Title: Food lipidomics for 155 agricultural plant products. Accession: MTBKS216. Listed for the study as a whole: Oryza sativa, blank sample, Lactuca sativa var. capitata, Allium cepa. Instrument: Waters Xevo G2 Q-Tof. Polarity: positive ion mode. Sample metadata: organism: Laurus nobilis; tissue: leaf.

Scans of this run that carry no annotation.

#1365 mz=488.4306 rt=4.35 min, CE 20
- dominant (above 50% of base peak): 430.377,165.091
- intermediate (15-50%): 164.086,431.381
- minor (below 15%): 205.114,136.088,431.355,205.127,166.104,291.232,162.073

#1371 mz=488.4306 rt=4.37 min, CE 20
- dominant (above 50% of base peak): 430.379,165.090,164.080,165.098
- intermediate (15-50%): 431.378
- minor (below 15%): 431.406,166.089,205.130,432.367,137.086

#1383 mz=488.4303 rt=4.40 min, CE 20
- dominant (above 50% of base peak): 165.093,164.082
- intermediate (15-50%): 430.362,430.391,431.379
- minor (below 15%): 107.086,166.100,431.399,205.122,167.096,448.378,136.092,165.049,447.393

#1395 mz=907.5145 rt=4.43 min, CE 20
- dominant (above 50% of base peak): 569.199,629.219
- intermediate (15-50%): 570.201,630.224,597.196,907.518,571.201,631.219,628.210
- minor (below 15%): 598.194,541.200,599.194,601.224,541.222,542.210

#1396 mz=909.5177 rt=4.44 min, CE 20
- dominant (above 50% of base peak): 570.202,569.201,630.224,629.219,571.201
- intermediate (15-50%): 631.221,598.198,597.194,909.518,628.211,599.194
- minor (below 15%): 572.202,542.203,632.223,907.513,541.210,600.193,601.223,602.221,543.204,554.196,541.184

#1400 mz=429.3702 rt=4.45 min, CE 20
- dominant (above 50% of base peak): 165.089
- intermediate (15-50%): 164.083
- minor (below 15%): 230.159,163.102,163.116,203.111,205.130,166.089,147.080,187.114,149.094,137.099,177.099,109.099,205.122,177.089,137.092,175.106

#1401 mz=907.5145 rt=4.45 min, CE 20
- dominant (above 50% of base peak): 569.199,629.219
- intermediate (15-50%): 570.203,630.223,597.195,907.516,571.202,631.218,628.213,598.197
- minor (below 15%): 541.207,599.196,601.225,542.208

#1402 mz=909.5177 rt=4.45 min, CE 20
- dominant (above 50% of base peak): 570.203,569.199,630.222,629.220,571.202
- intermediate (15-50%): 631.224,598.198,597.195,909.517,572.207,599.199
- minor (below 15%): 632.222,628.215,541.207,542.203,907.523,602.228,601.225,600.205

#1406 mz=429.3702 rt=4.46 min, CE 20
- dominant (above 50% of base peak): 165.090
- intermediate (15-50%): 164.083,166.090,149.093,147.105
- minor (below 15%): 429.370,247.164,177.100,109.100,205.129,217.120,233.149,166.102,160.078,388.313,162.071,215.131,107.082,145.102,190.099,136.087,175.102

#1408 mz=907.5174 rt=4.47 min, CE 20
- dominant (above 50% of base peak): 569.200,629.220,570.203
- intermediate (15-50%): 630.223,597.195,907.513,571.203,628.211,631.221,598.197
- minor (below 15%): 541.206,599.199,601.225,542.208

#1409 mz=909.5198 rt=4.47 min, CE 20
- dominant (above 50% of base peak): 570.204,569.201,630.224,629.221,571.203
- intermediate (15-50%): 631.221,598.198,597.196,909.523,599.200,572.205
- minor (below 15%): 628.209,632.223,907.517,542.210,541.203,601.224,600.200,602.231,543.211

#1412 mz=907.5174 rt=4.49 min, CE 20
- dominant (above 50% of base peak): 569.200,629.219,570.203
- intermediate (15-50%): 630.223,597.195,907.515,571.201,631.220,628.211,598.197
- minor (below 15%): 541.205,599.195,601.226,542.205

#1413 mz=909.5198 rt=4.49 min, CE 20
- dominant (above 50% of base peak): 570.203,569.200,630.221,629.218,571.201
- intermediate (15-50%): 631.222,598.197,597.194,909.518,599.193,572.203,632.220
- minor (below 15%): 628.214,907.517,542.208,541.205,601.222,600.205,602.227,543.206

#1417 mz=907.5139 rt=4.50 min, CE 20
- dominant (above 50% of base peak): 569.200,629.220,570.204
- intermediate (15-50%): 630.222,597.194,907.514,571.203,631.221,628.214,598.198
- minor (below 15%): 541.207,599.196,601.227,542.205

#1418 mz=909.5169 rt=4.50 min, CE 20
- dominant (above 50% of base peak): 570.202,569.200,630.221,629.219
- intermediate (15-50%): 571.201,631.222,598.198,597.196,909.517,599.196
- minor (below 15%): 572.203,628.212,632.224,541.207,907.513,542.207,601.214,600.197,602.231,543.205

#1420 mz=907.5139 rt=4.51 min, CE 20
- dominant (above 50% of base peak): 569.199,629.220,570.202
- intermediate (15-50%): 630.221,597.195,907.513,571.202,628.211,631.221,598.196
- minor (below 15%): 541.204,599.197,542.205,601.224

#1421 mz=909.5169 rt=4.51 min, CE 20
- dominant (above 50% of base peak): 570.203,569.201,630.223,629.219,571.198
- intermediate (15-50%): 631.222,598.197,597.197,909.517
- minor (below 15%): 628.214,632.224,572.203,599.195,907.522,542.208,600.201,541.217,602.213,541.194,543.210,601.217

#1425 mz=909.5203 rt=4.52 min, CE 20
- dominant (above 50% of base peak): 570.202,569.199,630.224,629.220,571.202,631.220
- intermediate (15-50%): 598.197,909.522,597.198,599.197,572.205
- minor (below 15%): 907.513,628.214,632.212,542.209,601.212,541.204,848.503,600.197,632.249,495.169,554.216

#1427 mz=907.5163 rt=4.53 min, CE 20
- dominant (above 50% of base peak): 569.199,629.221
- intermediate (15-50%): 570.202,630.224,597.195,907.515,628.210,631.225,598.196
- minor (below 15%): 571.193,541.206,571.217,599.202,542.215,601.223

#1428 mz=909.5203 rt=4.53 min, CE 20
- dominant (above 50% of base peak): 570.202,630.224,569.201,629.218,571.205
- intermediate (15-50%): 631.223,598.199,909.518,597.197
- minor (below 15%): 599.203,632.231,541.205,572.185,628.211,601.220,572.218,542.211,907.537,602.223,907.508,543.217

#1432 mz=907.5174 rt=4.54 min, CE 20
- dominant (above 50% of base peak): 569.200,629.221
- intermediate (15-50%): 570.205,630.227,597.197,907.520,571.198,598.198,628.222
- minor (below 15%): 541.204,628.194,631.215,631.237,599.207,602.232,542.202,601.230

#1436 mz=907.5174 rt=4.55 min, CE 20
- dominant (above 50% of base peak): 569.201,629.220,570.200
- intermediate (15-50%): 630.225,907.512,597.198,631.222,628.220
- minor (below 15%): 571.193,628.179,598.201,541.206,571.218,598.149,599.208,542.215,495.048,601.232

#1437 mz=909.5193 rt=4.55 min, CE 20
- dominant (above 50% of base peak): 570.204,630.221,569.209,629.220
- intermediate (15-50%): 571.195,631.235,598.199,569.171,571.214,631.205,909.516,597.195,907.515
- minor (below 15%): 598.176,632.236,628.215,541.214,599.216,599.176,542.213,572.206,596.036

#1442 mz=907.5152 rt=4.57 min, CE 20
- dominant (above 50% of base peak): 629.221,569.200,630.214
- intermediate (15-50%): 570.207,628.201,907.508,571.196,630.245,597.207,541.211
- minor (below 15%): 570.177,631.227,631.194,597.176,598.214,628.168,496.165,599.190,599.225,495.166,598.177,596.187

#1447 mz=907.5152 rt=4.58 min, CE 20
- dominant (above 50% of base peak): 629.231,569.200,570.200
- intermediate (15-50%): 907.510,597.199,630.228,571.217,630.196,628.199
- minor (below 15%): 628.229,541.208,631.222,599.198,596.199,598.190,496.156,571.176,598.214,849.491,553.223,631.250,602.217

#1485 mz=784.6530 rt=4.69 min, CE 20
- dominant (above 50% of base peak): 184.073
- intermediate (15-50%): 151.076
- minor (below 15%): 163.148,123.120

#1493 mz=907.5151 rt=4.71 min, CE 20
- dominant (above 50% of base peak): 629.223,569.200,628.214,630.224
- intermediate (15-50%): 570.204,571.198,631.224,907.510
- minor (below 15%): 541.203,820.490,631.194,601.223,542.207,819.499

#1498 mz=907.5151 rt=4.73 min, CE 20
- dominant (above 50% of base peak): 629.218,569.197,628.213,630.222
- intermediate (15-50%): 570.206,631.221,907.509,541.206,571.201
- minor (below 15%): 570.186,542.215,600.220,630.169,601.244,819.495,820.452,880.539,602.220,601.219,879.521,571.226

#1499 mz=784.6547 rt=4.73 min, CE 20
- dominant (above 50% of base peak): 184.074,151.076
- minor (below 15%): 135.115,121.104,123.119,149.134,165.082,205.123,109.105,203.111,152.085,187.152,191.109,203.179,189.160,133.103,151.170,542.541,152.073,201.165,150.122,184.172

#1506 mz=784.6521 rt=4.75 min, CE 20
- dominant (above 50% of base peak): 184.074
- intermediate (15-50%): 151.078
- minor (below 15%): 749.628,135.118,185.075,161.133,152.081,191.108,147.121,109.103,262.253,137.138,133.108,163.145,747.577

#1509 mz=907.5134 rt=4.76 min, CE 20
- dominant (above 50% of base peak): 629.222,569.200,630.223
- intermediate (15-50%): 628.215,570.209,631.219,907.520
- minor (below 15%): 541.208,571.199,542.203,879.522,495.168,819.500,570.179,600.243,880.526,602.232,601.239

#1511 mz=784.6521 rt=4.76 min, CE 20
- dominant (above 50% of base peak): 184.075
- intermediate (15-50%): 151.077
- minor (below 15%): 191.100,109.104,149.136,203.183,107.086,191.111,185.078,152.084,217.193,189.164

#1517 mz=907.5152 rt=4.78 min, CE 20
- dominant (above 50% of base peak): 629.217,569.204
- intermediate (15-50%): 630.225,628.207,570.209,631.223,907.517
- minor (below 15%): 601.230,542.204,571.223,541.213,600.215,553.205,541.185,532.078,571.191

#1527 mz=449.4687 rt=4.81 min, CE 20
- dominant (above 50% of base peak): 109.102
- intermediate (15-50%): 111.116,123.120,449.466,109.108,432.462,277.294,239.242,171.170
- minor (below 15%): 239.193,239.224,431.465,207.207,157.154,152.062,312.801,110.103,166.171,109.068,215.180,121.095,137.134

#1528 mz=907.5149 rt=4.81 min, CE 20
- dominant (above 50% of base peak): 629.221,628.206
- intermediate (15-50%): 569.210,569.186,907.507,629.188,630.215,628.235,570.201,630.242,631.213,879.502
- minor (below 15%): 598.188,820.494,541.205,570.231,571.214,542.218,880.502,597.198,597.221,601.210

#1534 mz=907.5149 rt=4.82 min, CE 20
- dominant (above 50% of base peak): 629.217,569.199
- intermediate (15-50%): 628.219,630.212,570.208,630.235
- minor (below 15%): 570.177,597.211,498.191,571.197,631.228,725.503,629.167,456.457,147.889,468.968,497.171,543.208,617.227,601.246

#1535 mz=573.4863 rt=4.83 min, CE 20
- dominant (above 50% of base peak): 573.481
- intermediate (15-50%): 109.103,133.100
- minor (below 15%): 175.150,135.126,163.150,145.102,203.178,161.131,121.100,262.225,277.217,176.143,268.213,403.309,425.360,116.928,555.464,107.081,187.144,317.252,555.483

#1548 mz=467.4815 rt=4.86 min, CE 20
- dominant (above 50% of base peak): 449.469,109.104
- intermediate (15-50%): 221.230,431.469,123.112,123.122,110.104,450.291,432.472,239.233,137.134,110.111,450.464,239.244
- minor (below 15%): 295.318,460.419,121.099,124.109,235.251,292.298,124.127,127.146

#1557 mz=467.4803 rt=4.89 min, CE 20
- dominant (above 50% of base peak): 109.107,123.126,449.463,155.194,109.100,240.239
- intermediate (15-50%): 139.151,111.123,138.144,111.115,137.135,223.066,187.118,346.344,450.478,153.168

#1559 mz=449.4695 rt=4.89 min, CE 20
- dominant (above 50% of base peak): 239.226,109.103,125.135
- intermediate (15-50%): 381.941,187.083,291.317,123.125,361.288,216.170,251.998,159.088,183.088
- minor (below 15%): 171.167,110.110,227.104,191.077,221.232,145.102,153.866,213.095,111.123,199.110

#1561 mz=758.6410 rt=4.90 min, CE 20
- dominant (above 50% of base peak): 184.075
- intermediate (15-50%): 146.084
- minor (below 15%): 185.077,107.086,163.150,758.647

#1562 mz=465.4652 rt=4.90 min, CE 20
- dominant (above 50% of base peak): 379.399
- intermediate (15-50%): 109.103,110.105,155.149,333.350,448.492,137.130,239.240,171.173,111.048
- minor (below 15%): 155.141,123.125,157.152,431.445,123.117,151.152,182.122,291.311,112.119,189.161,379.451,393.416

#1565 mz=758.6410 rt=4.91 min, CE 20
- dominant (above 50% of base peak): 184.075,146.083
- intermediate (15-50%): 184.060,109.105
- minor (below 15%): 758.632,440.091,185.077,163.149

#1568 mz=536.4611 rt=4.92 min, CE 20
- dominant (above 50% of base peak): 151.077
- minor (below 15%): 152.083,119.049

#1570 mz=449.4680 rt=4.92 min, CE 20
- dominant (above 50% of base peak): 187.078,239.144,188.076
- intermediate (15-50%): 255.126,143.080,277.288,211.107,237.136,158.070
- minor (below 15%): 123.117,128.062,171.172,232.103,209.089,142.071,105.034,137.140,171.084,211.152,266.079,437.338,207.188

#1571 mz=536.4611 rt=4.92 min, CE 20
- dominant (above 50% of base peak): 151.078
- minor (below 15%): 152.082,119.047,119.052

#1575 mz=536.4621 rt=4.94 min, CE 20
- dominant (above 50% of base peak): 151.078
- minor (below 15%): 119.054,152.080,152.087,230.827,151.058

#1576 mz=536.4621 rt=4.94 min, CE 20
- dominant (above 50% of base peak): 151.076
- minor (below 15%): 152.078,153.082

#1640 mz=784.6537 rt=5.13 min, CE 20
- dominant (above 50% of base peak): 151.075
- intermediate (15-50%): 151.083,184.072,204.176,149.132,217.192,245.215,346.306,121.098,152.079,184.066,215.179
- minor (below 15%): 109.102,177.096,259.100,123.118,173.123,203.110,161.135,161.129,189.158,163.147

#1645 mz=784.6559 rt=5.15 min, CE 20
- dominant (above 50% of base peak): 151.076
- intermediate (15-50%): 184.075,135.114,149.136
- minor (below 15%): 152.078,184.067,205.125,189.093,173.132,109.098,109.105,215.106,147.121,161.134,121.105,175.147,133.105,177.170,357.309,121.098,107.083,165.162

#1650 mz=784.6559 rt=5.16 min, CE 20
- dominant (above 50% of base peak): 151.077
- minor (below 15%): 123.118,184.072,149.137,171.113,159.114,205.126,546.515,201.165,297.187,342.319

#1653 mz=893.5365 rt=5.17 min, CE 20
- dominant (above 50% of base peak): 555.219,615.240
- intermediate (15-50%): 614.233,556.226,616.241,893.534,557.226
- minor (below 15%): 583.208,617.240,584.233,482.200,584.210

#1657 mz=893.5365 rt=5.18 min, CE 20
- dominant (above 50% of base peak): 555.221,615.241
- intermediate (15-50%): 556.223,616.244,614.232,893.539,583.215,557.221,617.242,584.214
- minor (below 15%): 481.185,585.215

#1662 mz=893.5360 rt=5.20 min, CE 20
- dominant (above 50% of base peak): 555.220,615.240,556.223
- intermediate (15-50%): 616.242,893.538,614.233,583.216,557.222,617.240
- minor (below 15%): 584.217,585.215

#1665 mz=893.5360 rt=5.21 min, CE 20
- dominant (above 50% of base peak): 555.220,615.240,556.223,616.242
- intermediate (15-50%): 893.539,614.233,583.215,557.222,617.242
- minor (below 15%): 584.216,585.218

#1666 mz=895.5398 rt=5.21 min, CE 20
- dominant (above 50% of base peak): 556.222,616.241,615.239,555.220,557.221
- intermediate (15-50%): 617.240,895.537,584.216,583.213,614.233,558.225,618.246,585.215
- minor (below 15%): 893.538,482.186,586.224

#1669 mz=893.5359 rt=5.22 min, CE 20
- dominant (above 50% of base peak): 555.221,615.240
- intermediate (15-50%): 556.223,616.242,893.538,614.234,583.216,557.223,617.241
- minor (below 15%): 584.217,585.220

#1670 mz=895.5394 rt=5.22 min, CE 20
- dominant (above 50% of base peak): 556.222,616.243,615.239,555.220,557.222
- intermediate (15-50%): 617.241,895.541,584.216,583.213,614.235,558.221
- minor (below 15%): 585.213,618.244,893.539,482.187,586.218,614.212,834.518

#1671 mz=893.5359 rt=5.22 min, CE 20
- dominant (above 50% of base peak): 555.221,615.240
- intermediate (15-50%): 556.224,616.242,893.536,614.233,583.214,557.223,617.242
- minor (below 15%): 584.220,585.215

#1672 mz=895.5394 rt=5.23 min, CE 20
- dominant (above 50% of base peak): 556.224,616.241,615.239,555.220,557.222,617.244
- intermediate (15-50%): 895.540,584.220,614.234,583.217,558.225,618.244,585.216
- minor (below 15%): 893.540,586.215,481.186,483.191

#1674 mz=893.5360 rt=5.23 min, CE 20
- dominant (above 50% of base peak): 555.220,615.240,616.242,556.223
- intermediate (15-50%): 893.534,614.233,583.214,557.220,617.241
- minor (below 15%): 584.217,585.215,481.184

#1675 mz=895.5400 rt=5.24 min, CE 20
- dominant (above 50% of base peak): 556.222,616.242,615.238,555.220,557.222
- intermediate (15-50%): 617.242,895.542,584.217,614.233,583.215,618.241,558.223,585.218
- minor (below 15%): 893.535,482.187,586.218,481.181

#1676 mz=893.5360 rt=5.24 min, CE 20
- dominant (above 50% of base peak): 555.220,615.240,616.242,556.223
- intermediate (15-50%): 614.234,893.537,583.215,557.222,617.242
- minor (below 15%): 584.217,585.215,481.183
